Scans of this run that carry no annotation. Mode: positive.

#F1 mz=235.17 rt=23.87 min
- 235.1700 -- 100
- 128.9541 -- 30
- 144.9937 -- 10
- 179.1071 -- 5
- 59.9439 -- 2
- 57.0711 -- 2

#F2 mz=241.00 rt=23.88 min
- 213.9929 -- 100
- 232.0043 -- 64
- 223.9778 -- 59
- 96.9922 -- 11
- 98.0979 -- 10

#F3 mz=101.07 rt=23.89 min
- 59.0615 -- 100
- 83.0865 -- 37
- 55.0553 -- 25
- 74.0974 -- 7
- 60.0455 -- 6
- 74.0608 -- 5
- 83.0502 -- 4
- 56.0507 -- 4
- 101.0717 -- 3
- 58.0661 -- 3

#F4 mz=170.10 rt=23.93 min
- 170.0970 -- 100
- 89.0719 -- 72
- 72.0455 -- 33
- 83.0867 -- 8
- 93.0583 -- 4

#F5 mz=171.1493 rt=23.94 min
- 171.1499 -- 100
- 89.0719 -- 52
- 72.0454 -- 23
- 83.0865 -- 5
- 114.9620 -- 2

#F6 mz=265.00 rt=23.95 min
- 241.9883 -- 100
- 223.9776 -- 41
- 256.0041 -- 29

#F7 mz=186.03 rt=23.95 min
- 181.0293 -- 100
- 88.0225 -- 96
- 163.0187 -- 91
- 83.0864 -- 9
- 130.9389 -- 7
- 128.9544 -- 6
- 124.9381 -- 3

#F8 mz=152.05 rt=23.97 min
- 152.0479 -- 100
- 59.0741 -- 19
- 58.0662 -- 14
- 88.1069 -- 7
- 134.1123 -- 4
- 89.0603 -- 1
- 61.0291 -- 1

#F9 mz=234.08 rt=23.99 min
- 234.0766 -- 100
- 144.9931 -- 75
- 128.9535 -- 69
- 205.1232 -- 13
- 88.0222 -- 8
- 149.0602 -- 8
- 112.0738 -- 7
- 73.8737 -- 6
- 92.9428 -- 6

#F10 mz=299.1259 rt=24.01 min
- 187.0015 -- 100
- 130.9390 -- 44
- 243.0638 -- 17
- 153.0131 -- 5

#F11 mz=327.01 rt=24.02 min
- 98.9849 -- 100
- 174.9926 -- 50
- 251.0004 -- 16

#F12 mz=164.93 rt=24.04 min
- 164.9305 -- 100
- 142.0353 -- 69
- 119.0197 -- 22
- 160.0461 -- 14
- 62.9828 -- 14
- 137.0297 -- 10
- 143.0365 -- 3
- 101.0090 -- 3
- 57.0521 -- 2

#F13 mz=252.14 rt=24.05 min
- 98.9849 -- 100
- 104.1079 -- 40
- 241.9884 -- 28
- 223.9778 -- 14
- 69.0345 -- 4
- 132.8943 -- 4
- 222.1219 -- 3
- 124.0965 -- 3
- 59.9085 -- 3

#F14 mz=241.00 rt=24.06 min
- 241.0038 -- 100
- 213.9933 -- 28
- 232.0037 -- 17
- 223.9775 -- 10
- 103.1391 -- 3
- 153.0672 -- 2
- 212.8626 -- 2
- 93.0546 -- 2
- 115.0196 -- 2

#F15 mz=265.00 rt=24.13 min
- 241.9881 -- 100
- 223.9774 -- 40
- 256.0040 -- 28

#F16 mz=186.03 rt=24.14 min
- 88.0223 -- 100
- 163.0184 -- 92
- 181.0289 -- 91
- 130.9385 -- 8
- 128.9542 -- 7
- 83.0865 -- 7
- 142.0699 -- 5
- 88.1256 -- 4
- 109.1007 -- 3
- 144.1295 -- 3

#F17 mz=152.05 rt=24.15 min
- 152.0477 -- 100
- 59.0740 -- 17
- 58.0661 -- 13
- 88.1068 -- 5
- 134.1119 -- 3
- 89.0605 -- 1
- 87.0385 -- 1
- 79.9095 -- 1
- 93.0707 -- 1
- 59.8897 -- 1

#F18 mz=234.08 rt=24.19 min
- 234.0766 -- 100
- 144.9935 -- 82
- 128.9541 -- 52
- 112.0735 -- 17
- 212.8421 -- 6
- 112.1523 -- 6
- 127.8512 -- 5

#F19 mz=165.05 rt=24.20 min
- 142.0352 -- 100
- 119.0197 -- 33
- 62.9827 -- 21
- 160.0459 -- 18
- 137.0296 -- 5
- 149.0371 -- 4
- 143.0362 -- 4
- 68.9050 -- 4
- 103.9495 -- 4
- 157.9496 -- 4
- 62.9269 -- 3

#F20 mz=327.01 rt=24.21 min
- 98.9848 -- 100
- 174.9927 -- 47
- 251.0005 -- 16

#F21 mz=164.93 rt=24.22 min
- 164.9306 -- 100
- 142.0354 -- 63
- 119.0195 -- 20
- 62.9827 -- 16
- 160.0462 -- 12
- 137.0298 -- 5
- 143.0362 -- 3
- 87.8892 -- 3

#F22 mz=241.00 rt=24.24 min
- 241.0039 -- 100
- 213.9926 -- 25
- 232.0036 -- 14
- 223.9773 -- 8
- 54.0603 -- 2

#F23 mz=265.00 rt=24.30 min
- 241.9879 -- 100
- 223.9773 -- 41
- 256.0034 -- 32

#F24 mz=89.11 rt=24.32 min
- 70.0661 -- 100
- 72.0817 -- 89
- 72.0453 -- 81
- 71.0694 -- 12

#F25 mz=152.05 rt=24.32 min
- 152.0477 -- 100
- 59.0740 -- 17
- 58.0662 -- 10
- 88.1067 -- 5
- 134.1119 -- 2
- 134.0596 -- 1
- 106.9515 -- 1
- 63.9688 -- 1

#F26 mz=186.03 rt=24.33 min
- 88.0224 -- 100
- 181.0291 -- 84
- 163.0184 -- 72
- 83.0864 -- 14
- 128.9536 -- 6
- 142.0685 -- 4
- 139.0186 -- 3
- 167.7918 -- 3

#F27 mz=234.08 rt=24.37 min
- 234.0768 -- 100
- 128.9540 -- 70
- 144.9934 -- 67
- 205.1239 -- 9
- 149.0602 -- 9
- 112.0739 -- 7

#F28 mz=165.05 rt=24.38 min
- 142.0353 -- 100
- 160.0459 -- 24
- 62.9828 -- 24
- 119.0195 -- 20
- 143.0363 -- 14
- 124.0245 -- 8
- 137.0303 -- 6
- 105.0356 -- 4
- 141.9167 -- 4
- 165.0484 -- 4
- 110.9321 -- 3
- 58.9430 -- 3
- 68.0068 -- 3
- 80.0644 -- 3

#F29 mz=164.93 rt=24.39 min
- 164.9305 -- 100
- 142.0352 -- 69
- 119.0195 -- 21
- 62.9827 -- 16
- 160.0460 -- 13
- 137.0300 -- 4
- 112.8594 -- 3
- 143.0267 -- 3
- 88.9599 -- 2

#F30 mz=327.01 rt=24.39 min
- 98.9848 -- 100
- 174.9925 -- 52
- 251.0009 -- 18

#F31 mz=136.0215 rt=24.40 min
- 136.0221 -- 100
- 91.0556 -- 4
- 51.8802 -- 3
- 71.3825 -- 3
- 53.0937 -- 2

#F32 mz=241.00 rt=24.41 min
- 213.9928 -- 100
- 232.0036 -- 61
- 223.9771 -- 49
- 173.7992 -- 13
- 98.0916 -- 12
- 159.0663 -- 11
- 67.9771 -- 9

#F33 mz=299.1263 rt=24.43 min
- 187.0014 -- 100
- 130.9387 -- 47
- 243.0641 -- 19
- 153.0134 -- 9
- 133.0873 -- 5
- 114.9625 -- 5
- 178.9401 -- 5

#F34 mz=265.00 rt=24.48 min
- 265.0039 -- 100
- 241.9879 -- 97
- 223.9773 -- 39
- 256.0036 -- 32

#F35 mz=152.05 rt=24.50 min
- 152.0476 -- 100
- 59.0740 -- 14
- 58.0662 -- 11
- 88.1067 -- 5
- 134.1116 -- 4
- 89.0606 -- 1

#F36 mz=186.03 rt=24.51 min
- 163.0186 -- 100
- 181.0292 -- 91
- 88.0224 -- 89
- 83.0864 -- 17
- 142.0685 -- 4
- 128.9537 -- 4
- 134.0746 -- 4

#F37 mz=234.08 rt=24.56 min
- 234.0767 -- 100
- 144.9931 -- 75
- 128.9538 -- 75
- 112.0743 -- 21
- 169.8984 -- 8
- 171.8022 -- 7
- 205.1226 -- 7
- 165.9245 -- 7
- 83.0450 -- 6
- 108.0520 -- 6
- 53.9839 -- 5

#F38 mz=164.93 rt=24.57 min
- 164.9306 -- 100
- 142.0354 -- 56
- 119.0196 -- 16
- 160.0457 -- 16
- 62.9827 -- 14
- 101.0089 -- 2

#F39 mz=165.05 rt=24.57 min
- 142.0352 -- 100
- 119.0195 -- 27
- 62.9828 -- 22
- 160.0457 -- 17
- 143.0364 -- 7
- 124.0247 -- 5
- 137.0299 -- 4
- 67.0343 -- 4
- 128.1192 -- 3
- 132.9903 -- 3
- 106.9308 -- 3

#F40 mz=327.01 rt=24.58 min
- 98.9849 -- 100
- 174.9927 -- 52
- 251.0008 -- 19
- 319.9552 -- 3

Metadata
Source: Bradyrhizobium
Mass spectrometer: Q Exactive
Preparation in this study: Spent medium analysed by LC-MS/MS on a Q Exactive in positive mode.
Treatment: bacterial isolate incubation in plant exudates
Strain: URHA0013
Material: spent medium
Method: Q Exactive, positive mode, LC-MS/MS
Data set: Avena isolates exudates uptake
Accession: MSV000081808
